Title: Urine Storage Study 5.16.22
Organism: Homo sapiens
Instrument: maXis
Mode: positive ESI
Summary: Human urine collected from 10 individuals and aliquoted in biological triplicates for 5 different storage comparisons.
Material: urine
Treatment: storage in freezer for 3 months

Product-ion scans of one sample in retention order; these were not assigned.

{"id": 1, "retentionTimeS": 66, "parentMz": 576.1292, "MZ": [254.0331, 415.0817, 236.0230, 397.0713, 210.0427, 218.0110, 192.0321, 228.0524, 345.1117, 174.0219, 272.0424, 327.1014, 398.0726, 416.0836, 371.0907, 287.1002, 255.0378, 383.0785, 309.0898, 353.0809, 309.1420, 346.1093], "y": [100, 70, 58, 53, 44, 41, 32, 27, 26, 24, 23, 23, 20, 18, 15, 13, 12, 11, 9, 7, 7, 6]}

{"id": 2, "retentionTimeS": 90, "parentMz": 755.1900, "MZ": [415.0812, 397.0702, 416.0836, 254.0327, 398.0745, 236.0227, 345.1128, 371.0892, 327.0990, 287.0991, 259.0753, 277.0870, 218.0131, 567.1758, 272.0450, 417.0856, 339.0896, 399.0779, 353.0776, 192.0328, 346.1173], "y": [100, 61, 18, 18, 12, 12, 10, 10, 10, 7, 7, 7, 7, 6, 6, 5, 3, 3, 3, 2, 2]}

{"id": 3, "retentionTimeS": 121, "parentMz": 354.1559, "MZ": [151.0387, 114.0649, 354.1555, 162.0534, 152.0428, 163.0383, 180.0619, 178.0457, 180.1024, 195.0932, 177.0551, 145.0487, 121.0626, 175.0805], "y": [100, 14, 13, 6, 6, 5, 4, 3, 3, 3, 3, 3, 3, 2]}

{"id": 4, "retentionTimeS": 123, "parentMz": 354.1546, "MZ": [151.0383, 114.0667, 152.0411, 354.1592, 163.0394, 178.0849, 181.0861, 162.0573, 130.0500, 144.1005, 335.1585, 175.0776, 118.0640, 85.0262, 178.0494, 137.0609], "y": [100, 13, 10, 8, 8, 4, 4, 3, 3, 3, 3, 2, 2, 2, 2, 2]}

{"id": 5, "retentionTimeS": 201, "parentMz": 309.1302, "MZ": [309.1312, 131.0844, 85.0286, 126.0894, 81.0348, 243.1031, 217.0919, 168.1011, 231.1030, 105.0703, 173.0959, 175.0758, 166.0898, 203.1033, 307.1123, 307.1567, 292.1740, 135.0791, 171.0732, 164.0745, 91.0550, 95.0474], "y": [100, 15, 12, 12, 10, 8, 8, 8, 8, 8, 6, 6, 6, 6, 6, 6, 5, 5, 5, 5, 5, 5]}

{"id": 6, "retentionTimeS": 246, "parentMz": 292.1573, "MZ": [201.0538, 143.0485, 115.0527, 171.0426, 202.0579, 173.0576, 135.1145, 77.0052, 93.0682, 159.0430, 116.0561, 144.0512, 153.1262, 122.0280, 109.1006, 133.0999, 107.0860, 172.0453, 97.0650, 187.1141, 91.0539, 84.0442], "y": [100, 34, 30, 28, 15, 9, 8, 5, 5, 5, 5, 5, 5, 5, 4, 4, 4, 4, 3, 3, 2, 2]}

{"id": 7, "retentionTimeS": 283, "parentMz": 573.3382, "MZ": [257.2256, 283.2413, 258.2295, 301.2529, 141.0168, 284.2451, 161.1326, 159.0285, 175.1468, 147.1158, 317.1731, 149.1326, 302.2602, 135.1163], "y": [100, 23, 20, 8, 7, 6, 4, 3, 3, 3, 2, 2, 2, 2]}

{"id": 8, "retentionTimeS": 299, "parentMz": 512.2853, "MZ": [319.2257, 337.2328, 255.2107, 273.2223, 301.2176, 320.2294, 121.0990, 338.2384, 335.2180, 280.2368, 147.1168, 302.2162, 173.1335, 256.2145, 274.2229, 283.2073, 279.2341, 133.0985, 107.0844, 194.0670, 119.0835, 109.1030], "y": [100, 98, 47, 42, 36, 27, 23, 20, 18, 15, 13, 13, 11, 10, 10, 9, 8, 7, 7, 6, 6, 6]}

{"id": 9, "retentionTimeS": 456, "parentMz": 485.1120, "MZ": [485.1128, 133.0863, 89.0616, 301.0655, 225.0580], "y": [100, 7, 5, 4, 4]}

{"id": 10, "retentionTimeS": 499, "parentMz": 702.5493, "MZ": [184.0716, 339.2916, 340.2935, 185.0778, 364.2606, 155.0128, 97.0641, 124.9992, 197.0798, 265.2509, 644.0139, 561.5142, 279.2622], "y": [100, 32, 12, 7, 5, 5, 4, 4, 4, 4, 4, 4, 4]}

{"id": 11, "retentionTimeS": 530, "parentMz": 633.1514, "MZ": [633.1509, 357.0679, 356.0704, 223.0619, 299.0612, 355.0680, 373.1019, 301.0591, 358.0704, 285.0077, 225.0512, 287.0079, 224.0650, 361.0209, 286.0103, 300.0621, 226.0438, 227.0436, 123.0394, 73.0462, 359.0699, 267.0030], "y": [100, 5, 4, 3, 3, 2, 2, 2, 2, 2, 2, 1, 1, 1, 1, 1, 1, 1, 1, 1, 1, 1]}

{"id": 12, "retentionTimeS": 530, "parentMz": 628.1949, "MZ": [355.0699, 223.0621, 299.0616, 285.0084, 356.0714, 359.0291, 225.0424, 357.0679, 281.0496, 371.1012, 224.0633, 73.0458, 300.0616, 286.0096, 372.1035, 167.0553, 266.9995, 429.0883, 301.0588, 341.0173, 297.0805, 226.0407], "y": [100, 50, 50, 45, 36, 28, 24, 20, 17, 14, 13, 12, 11, 11, 9, 9, 9, 8, 8, 7, 6, 6]}

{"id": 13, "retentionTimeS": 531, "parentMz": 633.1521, "MZ": [633.1494, 123.0400, 357.0680, 355.0688, 223.0644, 197.0769, 631.4857, 301.0655, 138.0596], "y": [100, 8, 7, 6, 5, 5, 5, 4, 4]}

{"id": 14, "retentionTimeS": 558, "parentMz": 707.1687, "MZ": [707.1701, 184.0723, 357.0698, 299.0615, 355.0701, 283.0463, 356.0692, 373.0912, 300.0617, 223.0602, 358.0698, 360.0244, 361.0300, 359.0268, 431.0865, 225.0425, 224.0623, 123.0381, 209.0789, 372.1049, 149.0442, 285.0115], "y": [100, 17, 5, 3, 3, 2, 2, 2, 2, 2, 2, 2, 2, 2, 2, 2, 1, 1, 1, 1, 1, 1]}

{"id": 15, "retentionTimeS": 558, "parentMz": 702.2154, "MZ": [355.0699, 299.0609, 356.0714, 223.0617, 359.0280, 285.0096, 184.0723, 429.0862, 357.0658, 371.1021, 360.0294, 225.0426, 281.0518, 341.0159, 297.0814, 430.0872, 300.0623, 372.1005, 167.0543, 224.0627, 361.0246, 445.1195], "y": [100, 48, 40, 39, 37, 26, 24, 24, 24, 22, 17, 17, 15, 14, 11, 11, 11, 10, 9, 8, 8, 8]}

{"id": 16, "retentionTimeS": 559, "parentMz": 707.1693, "MZ": [707.1690, 184.0720, 357.0663, 355.0737, 356.0678, 361.0206, 285.0122, 209.0801, 287.0107, 123.0430, 185.0751, 195.0971, 137.0535, 301.0627, 223.0613, 309.1267, 197.0812, 373.0913, 360.0323, 164.0846, 359.0278, 299.0654], "y": [100, 36, 6, 5, 4, 4, 4, 3, 3, 3, 3, 3, 2, 2, 2, 2, 2, 2, 2, 2, 2, 2]}

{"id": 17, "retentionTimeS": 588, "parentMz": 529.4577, "MZ": [529.4599, 123.0398, 133.0847, 209.0761, 527.4413, 197.0748, 114.0654, 163.0746, 527.2305, 207.0638, 249.1106, 137.0576, 341.1452, 337.1966], "y": [100, 15, 14, 12, 8, 7, 7, 6, 5, 5, 5, 5, 4, 4]}

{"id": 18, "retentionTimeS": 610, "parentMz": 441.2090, "MZ": [179.0666, 114.0649, 123.0410, 209.0783, 439.2209, 133.0855, 165.0928, 237.1073, 193.0855, 251.1270, 267.1192, 309.1359, 381.1870, 121.0653, 205.0856, 269.1323, 255.1248, 151.0975, 89.0605], "y": [100, 96, 88, 60, 56, 55, 53, 52, 48, 48, 47, 45, 44, 39, 38, 38, 37, 36, 36]}

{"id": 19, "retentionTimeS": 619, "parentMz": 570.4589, "MZ": [209.0755, 197.0768, 181.0844, 133.0829, 137.0573, 123.0400, 207.0991, 177.1111, 89.0586, 311.1432, 371.2323, 223.0929, 267.1185, 179.0680, 568.5787, 281.1325, 221.1190, 163.0735, 183.0602, 195.0977, 255.1160, 193.0833], "y": [100, 84, 83, 82, 77, 74, 68, 63, 58, 54, 47, 45, 43, 42, 41, 40, 36, 36, 34, 34, 32, 31]}

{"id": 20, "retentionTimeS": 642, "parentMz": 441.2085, "MZ": [123.0401, 237.1109, 439.2249, 121.0635, 89.0576, 223.0938, 209.0753, 177.0885, 181.0824, 267.1169, 295.1523, 165.0488, 195.0983, 193.0831, 165.0919, 179.1021, 221.1161, 369.1996, 295.1148, 277.2171, 133.0822, 382.2017], "y": [100, 54, 44, 41, 35, 33, 33, 32, 30, 30, 28, 27, 25, 24, 22, 22, 22, 22, 21, 21, 20, 20]}

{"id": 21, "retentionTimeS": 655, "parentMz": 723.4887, "MZ": [685.4362, 686.4390, 551.3284, 607.3920, 495.2652, 663.4536, 608.3932, 552.3307, 664.4576, 496.2695, 687.4424, 439.2015], "y": [100, 35, 22, 21, 20, 15, 9, 9, 7, 6, 3, 3]}

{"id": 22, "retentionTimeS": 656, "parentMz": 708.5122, "MZ": [607.3922, 551.3284, 663.4549, 495.2657, 608.3946, 664.4582, 552.3314, 708.5121, 496.2695, 439.2020, 609.3952, 665.4625, 553.3313, 497.2742, 440.2048, 383.1379, 687.4711], "y": [100, 99, 85, 80, 45, 42, 36, 34, 28, 14, 9, 7, 6, 6, 3, 3, 2]}

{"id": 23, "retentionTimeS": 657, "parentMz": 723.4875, "MZ": [685.4356, 686.4398, 607.3920, 551.3279, 495.2654, 663.4546, 608.3947, 552.3316, 664.4575, 687.4423, 496.2681, 439.2047], "y": [100, 33, 16, 15, 14, 8, 6, 5, 5, 4, 4, 2]}

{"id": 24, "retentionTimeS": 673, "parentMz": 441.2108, "MZ": [121.0614, 295.1498, 123.0424, 439.2318, 255.1214, 237.1094, 311.1476, 179.0672, 209.0804, 267.1233, 197.0767, 137.0532, 323.1506, 221.1099, 108.0535, 181.0832, 223.0928, 211.0939], "y": [100, 93, 75, 72, 66, 64, 61, 55, 54, 49, 48, 44, 44, 43, 39, 38, 38, 35]}

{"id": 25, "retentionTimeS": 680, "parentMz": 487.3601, "MZ": [487.3607, 137.0576, 181.0838, 237.1125, 123.0408, 195.1012, 197.0779, 209.0759, 121.0614, 485.2410, 155.0640, 221.1109], "y": [100, 9, 8, 8, 8, 7, 6, 6, 5, 5, 5, 5]}

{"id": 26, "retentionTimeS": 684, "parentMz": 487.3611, "MZ": [487.3603, 123.0399, 234.1994, 237.1065, 271.1175, 209.0760, 281.1407, 267.1191, 485.2851, 193.0721, 223.0930, 197.0758, 293.1705, 181.0839], "y": [100, 12, 6, 5, 5, 5, 5, 5, 5, 5, 4, 4, 4, 4]}

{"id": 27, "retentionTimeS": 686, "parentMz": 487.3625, "MZ": [487.3598, 123.0409, 223.0928], "y": [100, 12, 4]}

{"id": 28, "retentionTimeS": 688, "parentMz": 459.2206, "MZ": [457.3492, 123.0399, 325.1615, 183.0648, 137.0577, 197.0747, 237.1108, 209.0790], "y": [100, 19, 8, 8, 8, 7, 7, 6]}

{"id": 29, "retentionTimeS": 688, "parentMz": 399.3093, "MZ": [399.3089, 209.0759, 193.0833, 121.0628, 251.1254, 271.1566, 237.1115, 163.0718, 207.0972], "y": [100, 11, 8, 7, 7, 6, 6, 5, 5]}

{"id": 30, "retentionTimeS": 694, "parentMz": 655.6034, "MZ": [655.6016, 197.0749, 181.0820, 209.0817, 253.1075, 89.0598, 265.1051, 123.0409, 235.1380, 323.1428, 237.1117, 255.1176, 293.1344], "y": [100, 5, 5, 4, 4, 3, 3, 3, 3, 3, 2, 2, 2]}
